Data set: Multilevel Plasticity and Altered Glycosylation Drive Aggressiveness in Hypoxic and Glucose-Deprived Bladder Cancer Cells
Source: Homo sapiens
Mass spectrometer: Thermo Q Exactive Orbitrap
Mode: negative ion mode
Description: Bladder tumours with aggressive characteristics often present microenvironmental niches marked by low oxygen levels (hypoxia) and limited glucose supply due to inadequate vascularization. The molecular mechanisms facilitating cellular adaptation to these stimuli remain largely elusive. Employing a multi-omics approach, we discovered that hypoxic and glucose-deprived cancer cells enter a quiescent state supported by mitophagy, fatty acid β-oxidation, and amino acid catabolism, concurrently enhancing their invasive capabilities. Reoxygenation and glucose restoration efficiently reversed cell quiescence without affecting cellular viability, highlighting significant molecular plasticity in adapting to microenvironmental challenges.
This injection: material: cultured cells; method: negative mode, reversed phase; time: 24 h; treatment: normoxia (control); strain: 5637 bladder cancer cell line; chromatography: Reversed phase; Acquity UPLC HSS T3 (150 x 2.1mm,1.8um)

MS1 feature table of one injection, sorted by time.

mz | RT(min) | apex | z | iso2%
246.8647 | 0.63 | 7.9e4 | - | -
392.8348 | 0.63 | 7.7e4 | - | -
268.8831 | 0.63 | 7.7e4 | - | -
233.8800 | 0.63 | 5.2e4 | - | -
164.9345 | 0.65 | 6.5e5 | - | -
114.9878 | 0.65 | 6.0e5 | - | -
306.9399 | 0.65 | 6.0e5 | - | -
172.8298 | 0.65 | 5.2e5 | - | -
150.9464 | 0.65 | 4.4e5 | - | -
244.9645 | 0.65 | 4.1e5 | - | -
232.8591 | 0.65 | 3.8e5 | - | -
125.8724 | 0.65 | 3.7e5 | - | -
292.8977 | 0.65 | 3.6e5 | - | -
208.9610 | 0.65 | 3.3e5 | - | -
265.8781 | 0.65 | 3.1e5 | - | -
256.8939 | 0.65 | 2.9e5 | - | -
242.8879 | 0.65 | 2.8e5 | - | -
252.9170 | 0.65 | 2.3e5 | - | -
177.9660 | 0.65 | 2.1e5 | - | -
266.8860 | 0.65 | 2.1e5 | - | -
236.9688 | 0.65 | 2.0e5 | - | -
234.8562 | 0.65 | 2.0e5 | - | -
267.8489 | 0.65 | 1.7e5 | - | -
405.8652 | 0.65 | 1.7e5 | - | -
232.9248 | 0.65 | 1.6e5 | - | -
290.9350 | 0.65 | 1.5e5 | - | -
255.8228 | 0.65 | 1.5e5 | - | -
257.8199 | 0.65 | 1.4e5 | - | -
259.8788 | 0.65 | 1.4e5 | - | -
231.8831 | 0.65 | 1.4e5 | - | -
267.8754 | 0.65 | 1.4e5 | - | -
325.8633 | 0.65 | 1.3e5 | - | -
132.9805 | 0.65 | 1.3e5 | - | -
393.8423 | 0.65 | 1.3e5 | - | -
277.8776 | 0.65 | 1.2e5 | - | -
278.9442 | 0.65 | 1.2e5 | - | -
203.8446 | 0.65 | 1.1e5 | - | -
185.8780 | 0.65 | 6.8e4 | - | -
336.8933 | 0.65 | 6.7e4 | - | -
269.9073 | 0.65 | 6.3e4 | - | -
181.8984 | 0.65 | 6.1e4 | - | -
171.9042 | 0.65 | 5.8e4 | - | -
356.9250 | 0.68 | 1.1e5 | - | -
489.8256 | 0.68 | 7.4e4 | - | -
227.9665 | 0.70 | 3.5e5 | - | -
247.9243 | 0.70 | 3.3e5 | - | -
337.8931 | 0.70 | 1.1e5 | - | -
122.9870 | 0.72 | 2.5e5 | - | -
155.0263 | 0.72 | 1.1e5 | - | -
241.0922 | 0.76 | 5.1e5 | - | -
444.8921 | 0.76 | 2.7e5 | - | -
131.0817 | 0.76 | 1.8e5 | - | -
84.9896 | 0.76 | 1.3e5 | - | -
334.7955 | 0.80 | 2.7e5 | - | -
354.8287 | 0.80 | 1.6e5 | - | -
230.8580 | 0.82 | 6.2e5 | - | -
377.0867 | 0.82 | 6.1e5 | - | -
245.0436 | 0.82 | 6.0e5 | - | -
227.9837 | 0.82 | 5.9e5 | - | -
250.8611 | 0.82 | 5.8e5 | - | -
337.9953 | 0.82 | 5.8e5 | - | -
203.0674 | 0.82 | 5.4e5 | - | -
287.9875 | 0.82 | 5.4e5 | - | -
138.9139 | 0.82 | 5.1e5 | - | -
248.8640 | 0.82 | 5.0e5 | - | -
168.8570 | 0.82 | 5.0e5 | - | -
344.9300 | 0.82 | 4.5e5 | - | -
228.8135 | 0.82 | 4.4e5 | - | -
277.0336 | 0.82 | 4.3e5 | - | -
457.9544 | 0.82 | 4.2e5 | - | -
408.7768 | 0.82 | 4.1e5 | - | -
130.9245 | 0.82 | 4.0e5 | - | -
288.9684 | 0.82 | 3.9e5 | - | -
230.0154 | 0.82 | 3.8e5 | - | -
406.7796 | 0.82 | 3.5e5 | - | -
466.7353 | 0.82 | 3.4e5 | - | -
348.9447 | 0.82 | 3.4e5 | - | -
199.8125 | 0.82 | 3.3e5 | - | -
261.8058 | 0.82 | 3.2e5 | - | -
339.9921 | 0.82 | 2.9e5 | - | -
172.8297 | 0.82 | 2.8e5 | - | -
334.9292 | 0.82 | 2.7e5 | - | -
262.7846 | 0.82 | 2.0e5 | - | -
452.7581 | 0.82 | 1.6e5 | - | -
172.8990 | 0.84 | 5.0e5 | - | -
760.0810 | 0.84 | 5.0e5 | - | -
273.9717 | 0.84 | 4.5e5 | - | -
350.8178 | 0.84 | 4.5e5 | - | -
452.8061 | 0.84 | 3.6e5 | - | -
399.9951 | 0.84 | 3.2e5 | - | -
211.0012 | 0.84 | 3.1e5 | - | -
221.9846 | 0.84 | 2.9e5 | - | -
410.8219 | 0.84 | 2.9e5 | - | -
363.9263 | 0.84 | 2.9e5 | - | -
343.9957 | 0.84 | 2.8e5 | - | -
316.0129 | 0.84 | 2.7e5 | - | -
371.9485 | 0.84 | 2.6e5 | - | -
385.9647 | 0.84 | 2.4e5 | - | -
336.8406 | 0.84 | 2.3e5 | - | -
310.8648 | 0.84 | 1.7e5 | - | -
